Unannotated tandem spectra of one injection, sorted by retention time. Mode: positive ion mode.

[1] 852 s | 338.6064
abundant (above 30% of base peak):
321.2863 / 303.2722
less abundant (5-30%):
304.2755 / 322.2843 / 226.2240 / 149.1783 / 268.2666 / 121.1119 / 254.2814 / 163.0655 / 247.2236 / 135.1295 / 181.1797
low abundance (below 5%):
177.2135 / 198.2445 / 165.1161 / 207.1826 / 219.1530 / 125.0971 / 110.0601 / 212.2257 / 156.1536

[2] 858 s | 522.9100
abundant (above 30% of base peak):
298.3534 / 270.3073
less abundant (5-30%):
465.2586 / 271.3380 / 255.0959 / 350.1826 / 505.3812 / 504.2864 / 419.2947 / 477.3540 / 299.3220 / 453.3468 / 461.2741 / 268.3155 / 482.3310 / 407.2426 / 505.0689 / 479.4212 / 503.3929
low abundance (below 5%):
515.1381 / 351.1834 / 476.2594

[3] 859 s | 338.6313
abundant (above 30% of base peak):
321.2437 / 303.2830
less abundant (5-30%):
135.1013 / 233.2086 / 279.0820 / 322.3144 / 190.9763 / 151.1942 / 319.2580 / 325.0331 / 142.1704 / 223.0642 / 240.2095 / 163.1714 / 275.2032 / 128.1356 / 125.1079 / 107.0638 / 219.2505 / 296.3144 / 264.8973 / 305.3325

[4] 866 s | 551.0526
abundant (above 30% of base peak):
298.3278
low abundance (below 5%):
296.2855

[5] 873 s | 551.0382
abundant (above 30% of base peak):
298.3401
less abundant (5-30%):
299.3148 / 534.4685 / 491.3538 / 535.3612 / 461.2648
low abundance (below 5%):
439.3329 / 297.1058 / 343.1169

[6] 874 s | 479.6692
abundant (above 30% of base peak):
197.0816 / 462.3901 / 461.3362
less abundant (5-30%):
239.2117 / 436.4097 / 433.3240 / 366.2885 / 367.3647 / 293.9594 / 198.2166 / 439.2709 / 457.7407 / 242.7724 / 459.3440 / 320.3366 / 421.2167 / 475.0223 / 344.8454 / 438.4419 / 380.3344 / 338.0532 / 437.1717

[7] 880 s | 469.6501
abundant (above 30% of base peak):
270.2612
less abundant (5-30%):
271.2467 / 422.3406 / 234.2094 / 453.4592 / 407.2404

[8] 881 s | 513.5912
abundant (above 30% of base peak):
323.2419 / 256.1094 / 327.2102
less abundant (5-30%):
497.1720 / 495.3238 / 449.3381 / 478.3241 / 496.2725 / 511.3968 / 254.0532 / 208.1779 / 227.0210 / 494.4590 / 365.3968 / 255.1138 / 466.8348 / 307.1780 / 376.9907 / 489.0139 / 263.9905 / 173.0531 / 402.1466

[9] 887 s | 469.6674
abundant (above 30% of base peak):
467.3320 / 270.2993 / 451.1629 / 449.3289 / 283.1414 / 433.3633
less abundant (5-30%):
453.2812 / 452.2775 / 434.2280 / 450.3961 / 197.1010 / 230.2138 / 240.0660 / 450.1512 / 451.4205 / 392.1595 / 424.3200 / 398.2864 / 462.2499 / 425.1821 / 399.2033 / 385.1625

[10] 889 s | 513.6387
abundant (above 30% of base peak):
511.3270 / 323.3292 / 477.3403 / 495.2837 / 327.1779
less abundant (5-30%):
256.2272 / 496.2774 / 494.4066 / 494.9821 / 255.1343 / 233.1703 / 283.2814 / 343.2050 / 422.4897 / 509.4057 / 328.2596 / 451.2587 / 495.4475 / 471.2452 / 467.3716 / 493.3696 / 472.3333

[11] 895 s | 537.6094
abundant (above 30% of base peak):
255.1252
less abundant (5-30%):
401.2705 / 256.1507 / 520.3685 / 197.0773 / 492.2523 / 491.3372 / 477.2464 / 521.3553
low abundance (below 5%):
213.0357 / 497.1426 / 491.0811 / 527.1065 / 211.1354 / 471.3734 / 519.4302 / 479.2408 / 518.3563 / 493.2869

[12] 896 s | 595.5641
abundant (above 30% of base peak):
313.1588
less abundant (5-30%):
255.1480 / 314.1876 / 271.1347 / 256.1235
low abundance (below 5%):
213.1135 / 593.3445

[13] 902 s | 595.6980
abundant (above 30% of base peak):
313.1569
less abundant (5-30%):
255.1390 / 314.1810 / 271.1017
low abundance (below 5%):
256.1644

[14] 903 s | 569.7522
abundant (above 30% of base peak):
313.1822 / 371.1343
less abundant (5-30%):
535.3373 / 312.2756 / 255.1008 / 550.5175 / 551.3954 / 271.1534 / 314.1956 / 553.3073 / 283.2821 / 311.2222
low abundance (below 5%):
324.2969 / 523.3276 / 536.3247 / 326.3328 / 525.1773 / 327.0235 / 550.0507 / 402.6928 / 442.3665 / 315.1002

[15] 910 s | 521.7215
abundant (above 30% of base peak):
461.3273 / 239.0807
less abundant (5-30%):
462.3647 / 505.3709 / 503.3029 / 240.0445 / 200.1850 / 270.2635 / 298.3368 / 266.3020 / 512.2366 / 504.3983 / 490.3345 / 271.0786 / 302.1420 / 499.3041
low abundance (below 5%):
333.3976 / 463.3936 / 475.4294 / 406.7093 / 504.6994 / 451.1786

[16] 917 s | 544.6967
abundant (above 30% of base peak):
526.4664 / 527.4457
less abundant (5-30%):
528.4427 / 508.4423 / 509.4272 / 282.3381
low abundance (below 5%):
371.2008

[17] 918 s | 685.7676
abundant (above 30% of base peak):
640.2653 / 681.3627 / 515.3134 / 683.3077 / 641.2602 / 680.9100 / 680.3510 / 665.3742 / 679.2939 / 639.9703 / 666.3690 / 667.5107
less abundant (5-30%):
495.3827 / 668.2743 / 615.5045 / 484.3655 / 669.6140 / 629.4597 / 268.7095 / 569.3970 / 510.3345 / 682.3887

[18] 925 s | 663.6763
abundant (above 30% of base peak):
607.3094 / 551.2589 / 608.2699
less abundant (5-30%):
552.2490 / 495.2037
low abundance (below 5%):
496.2203 / 609.2854 / 553.2448

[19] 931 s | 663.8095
abundant (above 30% of base peak):
607.3138 / 551.2631 / 608.2529
less abundant (5-30%):
552.2549 / 495.2562 / 662.2535 / 609.2075
low abundance (below 5%):
496.2574 / 553.2086 / 336.1460 / 549.2542

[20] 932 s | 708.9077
abundant (above 30% of base peak):
663.3853 / 664.3409
less abundant (5-30%):
607.3135 / 665.3484 / 608.3055
low abundance (below 5%):
641.4783

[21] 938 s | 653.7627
abundant (above 30% of base peak):
371.2208
less abundant (5-30%):
313.1714 / 329.1953 / 372.2650 / 317.1987 / 373.2319 / 609.3590 / 634.3631 / 619.4553 / 271.1718 / 635.3430 / 634.8741
low abundance (below 5%):
636.3303 / 616.3950 / 505.3047 / 636.1484 / 637.2071 / 526.3969 / 578.4529 / 527.2488

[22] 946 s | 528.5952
abundant (above 30% of base peak):
510.4437 / 511.4374
less abundant (5-30%):
493.3793 / 492.4492 / 512.4968 / 328.1299 / 327.1271 / 349.1681
low abundance (below 5%):
283.2280 / 494.4284 / 300.1714 / 467.2771 / 512.2745 / 482.2025 / 483.4069

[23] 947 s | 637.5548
abundant (above 30% of base peak):
577.3708 / 355.1776 / 578.3761
less abundant (5-30%):
519.4421 / 295.1873 / 297.1422 / 356.2337 / 635.3986 / 579.3842 / 313.0872 / 520.3417
low abundance (below 5%):
618.4539 / 619.3586 / 535.3278

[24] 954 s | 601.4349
abundant (above 30% of base peak):
349.1580 / 599.3680
less abundant (5-30%):
350.1449 / 415.1946 / 319.2316 / 459.2099 / 459.3842 / 555.2212 / 584.3500 / 351.1199 / 570.2960 / 583.2344 / 545.2848 / 582.4867
low abundance (below 5%):
400.0560 / 471.4276 / 585.2276 / 320.1982 / 557.3113 / 560.3613 / 393.2974 / 470.6808

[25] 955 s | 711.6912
abundant (above 30% of base peak):
429.2417 / 664.3541 / 371.2158 / 430.2770
less abundant (5-30%):
387.2241 / 329.2161 / 608.3053 / 665.3380 / 709.3676
low abundance (below 5%):
372.2051 / 643.5292 / 388.1923 / 431.2661 / 674.2413 / 675.3540 / 709.5465

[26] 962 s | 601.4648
abundant (above 30% of base peak):
599.3979 / 349.1850 / 415.2265 / 545.1191 / 584.3928
less abundant (5-30%):
583.3282 / 350.1766 / 281.2826 / 545.3461 / 582.4528 / 546.0605 / 556.2110 / 335.0872 / 555.3224 / 323.2083 / 283.1771 / 319.0459 / 546.2468 / 565.3871 / 351.1756 / 439.1723 / 541.3588

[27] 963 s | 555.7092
abundant (above 30% of base peak):
519.3448 / 520.3494
less abundant (5-30%):
461.3247 / 371.1811
low abundance (below 5%):
521.3787 / 273.0517 / 462.2883 / 237.0898 / 539.4244

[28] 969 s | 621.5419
abundant (above 30% of base peak):
313.1535 / 325.2426 / 619.4440 / 603.2952 / 604.2800 / 575.3054 / 255.1171 / 367.2531 / 429.1594 / 590.2937 / 574.9735
less abundant (5-30%):
339.1206 / 321.1273 / 448.8688 / 579.3020 / 336.0223 / 561.3031 / 574.1534 / 510.4695 / 351.0217 / 304.1515 / 396.2101

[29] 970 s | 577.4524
abundant (above 30% of base peak):
535.3641 / 295.1625 / 536.3596
less abundant (5-30%):
575.3027 / 253.1169 / 296.1789 / 559.3049 / 237.1249 / 537.3009
low abundance (below 5%):
560.3219

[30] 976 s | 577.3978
abundant (above 30% of base peak):
535.3511 / 295.1640 / 575.3952
less abundant (5-30%):
253.1317 / 536.3584 / 237.1228 / 296.1435 / 537.4199 / 560.3188 / 339.2314
low abundance (below 5%):
531.3403 / 559.3066 / 530.2360 / 558.4023 / 489.3444 / 393.0971 / 447.2238 / 320.2684 / 265.2001

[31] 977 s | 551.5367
abundant (above 30% of base peak):
298.3515 / 534.4945 / 507.2627
less abundant (5-30%):
509.3869 / 363.2829 / 323.2469 / 299.3176 / 295.1182 / 533.4406 / 200.0262 / 491.3080 / 532.2239 / 467.2996 / 506.1439 / 535.3051 / 314.1904 / 465.2312 / 549.5430 / 425.1201 / 313.2621 / 433.3935 / 505.3181

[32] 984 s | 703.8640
abundant (above 30% of base peak):
569.3135 / 419.1406 / 570.3087
less abundant (5-30%):
420.1105 / 263.1212 / 285.0160 / 642.3925 / 571.3073 / 701.4375 / 656.1485 / 687.8394 / 503.1221 / 271.0534 / 539.2407 / 684.5554 / 686.5139
low abundance (below 5%):
684.7459 / 229.9281 / 575.2503 / 571.5453 / 691.6783 / 526.3400

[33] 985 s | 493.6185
abundant (above 30% of base peak):
381.2295 / 439.1441
less abundant (5-30%):
382.2361 / 475.3523 / 422.1703 / 476.3309 / 449.2849 / 269.0786 / 474.4961 / 447.2008 / 239.1651 / 265.1462 / 287.1301 / 323.7972 / 379.3532 / 472.1775 / 450.3249 / 387.4131 / 448.2559 / 473.3221 / 353.2635 / 477.3762

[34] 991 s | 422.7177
abundant (above 30% of base peak):
336.2425 / 337.2523 / 134.1037
less abundant (5-30%):
148.1465 / 322.2210 / 296.2112 / 350.2810 / 351.2130 / 338.2593
low abundance (below 5%):
135.1102 / 195.0950 / 377.2419 / 323.2676

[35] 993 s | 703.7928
abundant (above 30% of base peak):
419.1449 / 569.3019 / 701.4788 / 503.2074 / 686.4665 / 687.3441 / 658.1572
less abundant (5-30%):
577.2303 / 420.1193 / 591.2830 / 685.2551 / 575.1528 / 504.2522 / 653.4327 / 650.3219 / 489.3170 / 285.0322 / 563.2428 / 672.3366 / 350.0847 / 622.9893 / 614.5939

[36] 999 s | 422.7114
abundant (above 30% of base peak):
336.2506
less abundant (5-30%):
337.2527 / 134.1295 / 148.1344 / 350.2159 / 322.2110
low abundance (below 5%):
351.2331 / 338.2206 / 162.1298 / 365.2512

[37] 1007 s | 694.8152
abundant (above 30% of base peak):
666.4868 / 442.1864 / 667.4437
less abundant (5-30%):
552.3769 / 443.1838 / 414.2271 / 668.5126 / 638.3693 / 553.3116 / 415.2220
low abundance (below 5%):
624.4758 / 300.0552

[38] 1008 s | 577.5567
abundant (above 30% of base peak):
575.3251 / 297.1703 / 559.2803
less abundant (5-30%):
408.3404 / 558.4324 / 560.4276 / 255.1355 / 532.3281 / 533.2606 / 239.1755 / 472.3347 / 324.2485 / 317.2413 / 443.2741 / 442.7511 / 515.2992 / 511.6724 / 449.3362 / 519.2576 / 535.2498 / 393.4619 / 420.2883

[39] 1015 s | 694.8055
abundant (above 30% of base peak):
666.4802 / 442.1884 / 667.4563 / 443.1942
less abundant (5-30%):
552.3518 / 553.3497 / 414.1938 / 668.5095 / 638.3622 / 411.2234 / 653.3780 / 651.3077 / 323.3597 / 526.5365
low abundance (below 5%):
625.2537 / 415.1230 / 624.3743 / 444.1657 / 676.3674 / 692.4586 / 657.3654

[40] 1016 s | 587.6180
abundant (above 30% of base peak):
530.2905 / 335.1450 / 474.2598
less abundant (5-30%):
531.2467 / 475.2371 / 336.1773 / 543.4203 / 393.1472 / 214.9896 / 295.1820 / 445.2529 / 532.1909
low abundance (below 5%):
472.4000 / 532.3739 / 570.4404 / 387.3344 / 571.1412 / 371.1048 / 317.0532 / 552.1470 / 322.8364 / 447.2999

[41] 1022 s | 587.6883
abundant (above 30% of base peak):
530.2885 / 335.1439 / 474.2460 / 531.3204 / 295.3208
less abundant (5-30%):
569.3969 / 336.2357 / 543.3035 / 475.2755 / 568.4321 / 571.4355 / 393.1731 / 542.3899 / 281.3409 / 332.1277 / 570.4431 / 570.1647 / 553.8665 / 262.1586 / 557.2627 / 363.1158 / 461.2189

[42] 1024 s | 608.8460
abundant (above 30% of base peak):
355.0528 / 354.3708
less abundant (5-30%):
547.3901 / 590.2213 / 571.4462 / 551.2449 / 592.4702 / 284.9355 / 519.4703 / 565.1816 / 467.3234 / 562.3550 / 495.2044 / 563.2758 / 552.2225 / 589.4850 / 268.9631 / 590.5276 / 591.5751 / 561.3646 / 351.1806 / 553.1920

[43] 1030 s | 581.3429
abundant (above 30% of base peak):
562.5913 / 296.3321 / 579.3587 / 563.5535 / 564.4836
less abundant (5-30%):
297.2740 / 314.3203 / 382.2991 / 200.0675 / 409.3502 / 239.1885 / 331.1685 / 527.2448 / 298.2396 / 284.2369 / 408.3587 / 324.3503 / 315.3319 / 537.3557 / 544.2104 / 565.3312 / 561.3689

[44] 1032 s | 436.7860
abundant (above 30% of base peak):
350.2524 / 336.2312 / 351.2703
less abundant (5-30%):
337.2090 / 195.0934 / 391.1828 / 134.1377 / 239.0896 / 390.8976 / 148.0847 / 421.3264 / 364.2342 / 352.2717 / 322.2861 / 296.1469 / 418.3350 / 338.2046
low abundance (below 5%):
392.0963 / 365.4117 / 135.0839 / 410.1152 / 323.2696

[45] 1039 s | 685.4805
abundant (above 30% of base peak):
428.9990 / 640.2607 / 683.3642 / 429.9937 / 641.2858 / 431.0219
less abundant (5-30%):
355.0395 / 666.5449 / 356.1059 / 513.2870 / 617.4122 / 679.4902 / 667.4679 / 668.2384 / 359.0941 / 527.2797 / 445.2743 / 681.5718 / 196.0511 / 668.5259 / 405.2230 / 515.3067

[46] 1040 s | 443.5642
abundant (above 30% of base peak):
261.1474 / 306.8072 / 428.2582 / 427.1905 / 309.2715 / 308.7914 / 287.0776
less abundant (5-30%):
425.2525 / 272.1882 / 424.3890 / 399.2485 / 226.8405 / 397.3049 / 311.3408 / 415.1820 / 399.0533 / 434.2501 / 203.2538 / 422.0765 / 419.5077 / 199.0430 / 408.2166

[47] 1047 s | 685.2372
abundant (above 30% of base peak):
429.0261 / 430.0056
less abundant (5-30%):
355.0267 / 431.0127 / 666.6702 / 640.2803 / 358.9633 / 356.0555 / 683.3474 / 268.8877
low abundance (below 5%):
641.1718 / 284.9756 / 641.3811 / 357.0519 / 324.9552 / 668.4062 / 359.9252 / 342.9956 / 362.9588

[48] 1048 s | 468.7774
abundant (above 30% of base peak):
339.1579 / 283.1351 / 434.2762 / 337.1113 / 451.1611 / 420.2719 / 328.1350 / 341.1688 / 300.2043 / 327.1951 / 452.3547 / 399.1984
less abundant (5-30%):
426.2504 / 239.0836 / 413.1989 / 427.3044 / 450.4406 / 378.7403 / 452.0221 / 432.6911 / 355.1835 / 432.2050

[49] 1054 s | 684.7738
abundant (above 30% of base peak):
429.0293 / 430.0406
less abundant (5-30%):
355.0092 / 431.0277 / 666.6109 / 667.5255 / 356.0209
low abundance (below 5%):
268.9474 / 324.9899 / 640.2737 / 648.6580 / 295.0394 / 359.0098

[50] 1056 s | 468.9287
abundant (above 30% of base peak):
339.1431 / 283.1267 / 327.1135 / 451.1039 / 419.2346 / 341.1743
less abundant (5-30%):
427.2581 / 337.1096 / 315.1797 / 426.2884 / 385.2399 / 448.3631 / 299.7219 / 392.2369 / 391.2247 / 413.2432 / 420.1976 / 385.7757 / 239.1763 / 406.1993 / 447.0594 / 300.2080

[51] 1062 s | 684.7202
abundant (above 30% of base peak):
429.0316 / 666.6322 / 430.0111
less abundant (5-30%):
667.5805 / 431.0148 / 355.0709 / 356.1139 / 648.5499 / 640.2478 / 668.5539 / 268.9263
low abundance (below 5%):
358.9371 / 357.0111

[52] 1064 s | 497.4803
abundant (above 30% of base peak):
283.1118 / 474.5638 / 479.1250 / 375.1714
less abundant (5-30%):
456.0103 / 450.1539 / 378.0596 / 477.9322 / 295.7721 / 480.1426 / 456.2131 / 474.9227 / 492.3966 / 475.9247 / 324.0844 / 489.1066 / 492.1444 / 452.4655 / 479.9652 / 495.0815 / 441.2814 / 453.5428

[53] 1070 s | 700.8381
abundant (above 30% of base peak):
682.6032 / 683.5424
less abundant (5-30%):
664.6035 / 684.6009
low abundance (below 5%):
646.6349

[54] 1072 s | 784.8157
abundant (above 30% of base peak):
782.4574 / 599.4111 / 765.1628 / 626.3439 / 396.1707 / 764.0262 / 766.9751
less abundant (5-30%):
754.7108 / 529.3221 / 742.0691 / 766.5446 / 501.8342 / 737.0314 / 680.2628 / 773.9944 / 779.0218 / 520.3280 / 759.9237 / 522.4824 / 688.0870 / 774.4637 / 528.2406

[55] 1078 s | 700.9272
abundant (above 30% of base peak):
682.5848 / 683.5740
less abundant (5-30%):
664.5896 / 684.5815 / 665.5605
low abundance (below 5%):
282.2803 / 646.6292

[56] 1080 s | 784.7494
abundant (above 30% of base peak):
599.4224 / 764.4666 / 736.4772 / 767.4243 / 724.6950 / 761.4592 / 782.7947 / 765.2126
less abundant (5-30%):
741.0035 / 743.3650 / 755.3196 / 774.5845 / 766.2711 / 600.7100 / 601.6382 / 756.3241 / 782.4907 / 765.4576 / 742.3915 / 750.6812 / 746.5478 / 776.0215

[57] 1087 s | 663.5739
abundant (above 30% of base peak):
607.3015 / 551.2711 / 608.3232
less abundant (5-30%):
552.2458 / 549.2574 / 647.3064 / 550.1988 / 495.2644 / 336.1132 / 648.3986 / 496.1942 / 609.2872 / 543.3267 / 553.3142
low abundance (below 5%):
607.7101 / 632.4649 / 535.6993 / 337.1656 / 449.1101 / 590.5012 / 644.2545 / 616.6709

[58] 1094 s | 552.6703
abundant (above 30% of base peak):
361.8820
less abundant (5-30%):
552.6771 / 491.8955 / 362.8958 / 491.4881 / 523.9526 / 494.0230 / 492.2564 / 455.2240 / 493.5148 / 473.4136 / 523.0198 / 494.6932 / 523.4504 / 490.9435 / 359.8430 / 473.9009 / 522.6218 / 497.1768 / 474.2840 / 490.4925 / 475.9368

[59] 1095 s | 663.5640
abundant (above 30% of base peak):
607.2921 / 551.2401
less abundant (5-30%):
608.2639 / 552.2633 / 647.3448 / 495.2364 / 549.2662 / 550.2571 / 496.2983 / 648.3517 / 449.2825
low abundance (below 5%):
336.1458 / 543.3770 / 609.2997 / 544.3120

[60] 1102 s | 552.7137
abundant (above 30% of base peak):
361.8888
less abundant (5-30%):
491.2063 / 523.4937 / 491.6528 / 362.8583 / 359.8909 / 523.1163 / 474.0216 / 523.8494 / 492.0030 / 471.6899 / 473.0765 / 492.5797 / 492.2989 / 474.5568 / 490.7185 / 494.1053 / 476.1378 / 522.6467 / 473.5541 / 489.5214 / 475.2798

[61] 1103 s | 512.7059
abundant (above 30% of base peak):
493.9990 / 471.6577 / 492.7267 / 485.7047 / 494.6664 / 485.4106 / 493.2513 / 486.0231 / 495.0987 / 490.9532 / 484.6998 / 505.9220 / 488.6859 / 473.4746 / 485.0234 / 504.3184 / 492.2165 / 491.3999 / 473.1232 / 491.6727 / 474.9868 / 492.4970

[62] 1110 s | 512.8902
abundant (above 30% of base peak):
455.2420 / 493.8662 / 485.3170 / 486.4234 / 485.6631 / 492.8018 / 486.7763 / 505.2180 / 487.1165 / 489.5526 / 491.6991 / 493.3278 / 493.0025 / 490.9933 / 504.2902 / 494.1746 / 487.9147 / 484.7606 / 475.5597 / 491.4152 / 507.9476 / 490.4769

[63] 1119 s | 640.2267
abundant (above 30% of base peak):
196.1232 / 214.1236
less abundant (5-30%):
595.6451 / 541.7648 / 542.6882 / 186.0677 / 570.2458 / 581.6902 / 510.7574 / 620.3545 / 527.2063 / 537.1796 / 629.9217 / 592.6554 / 611.6491 / 310.1476 / 551.8656 / 427.1031 / 616.5629 / 594.5676 / 541.4235 / 625.7101

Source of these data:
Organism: Fungi
Acquired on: amaZon X
Preparation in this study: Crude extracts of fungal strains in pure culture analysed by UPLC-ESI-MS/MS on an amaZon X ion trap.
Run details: material: crude extract of pure fungal culture; method: UPLC-ESI-MS/MS, amaZon X; setting: root endosphere isolate
Data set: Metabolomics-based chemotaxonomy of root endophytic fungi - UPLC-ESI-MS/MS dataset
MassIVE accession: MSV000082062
